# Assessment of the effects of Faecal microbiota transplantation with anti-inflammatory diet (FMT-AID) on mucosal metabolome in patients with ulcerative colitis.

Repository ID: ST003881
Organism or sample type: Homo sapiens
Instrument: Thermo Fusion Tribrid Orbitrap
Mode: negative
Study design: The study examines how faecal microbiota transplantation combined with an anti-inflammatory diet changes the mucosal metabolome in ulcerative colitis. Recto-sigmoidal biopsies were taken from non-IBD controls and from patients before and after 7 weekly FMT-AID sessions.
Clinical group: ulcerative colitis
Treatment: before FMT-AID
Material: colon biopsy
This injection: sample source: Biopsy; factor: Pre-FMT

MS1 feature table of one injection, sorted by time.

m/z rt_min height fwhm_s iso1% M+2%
112.9877 3.15 8.4e3 16 - -
347.0515 3.15 7.6e3 50 - -
498.9800 3.15 7.5e3 32 - -
329.8385 3.15 6.4e3 23 - -
361.0907 3.18 3.1e4 12 - -
257.0781 3.18 2.5e4 21 - -
378.0809 3.18 1.8e4 14 - -
204.9667 3.18 1.6e4 115 - -
237.0915 3.18 1.6e4 12 - -
351.0619 3.18 1.0e4 14 - -
171.9469 3.18 9.9e3 90 - -
190.0721 3.18 8.8e3 11 - -
188.8876 3.18 8.8e3 112 - -
311.8336 3.18 7.7e3 39 - -
75.0098 3.18 6.8e3 25 - -
265.8511 3.18 6.7e3 37 - -
209.9354 3.18 6.6e3 11 - -
176.9521 3.18 6.2e3 25 - -
91.0130 3.21 3.8e4 9 - -
339.9923 3.21 1.6e4 146 - -
649.0921 3.21 1.4e4 14 - -
356.8307 3.21 1.0e4 78 - -
180.9125 3.21 1.0e4 66 - -
326.9036 3.21 7.9e3 48 - -
240.8709 3.21 7.9e3 39 - -
197.9402 3.21 7.1e3 43 - -
232.9319 3.21 6.9e3 14 - -
306.0767 3.21 6.7e3 11 - -
167.0349 3.21 5.9e3 11 - -
207.0147 3.24 6.9e4 204 - -
633.1271 3.24 5.8e4 18 23 -
261.8511 3.24 1.9e4 76 - -
655.1092 3.24 1.5e4 16 - -
664.0568 3.24 1.2e4 16 - -
369.8611 3.24 1.2e4 71 - -
67.9049 3.24 9.9e3 14 - -
325.9013 3.24 8.3e3 66 - -
118.0508 3.24 6.4e3 20 - -
513.9444 3.24 6.1e3 14 - -
199.0724 3.27 4.4e4 14 - -
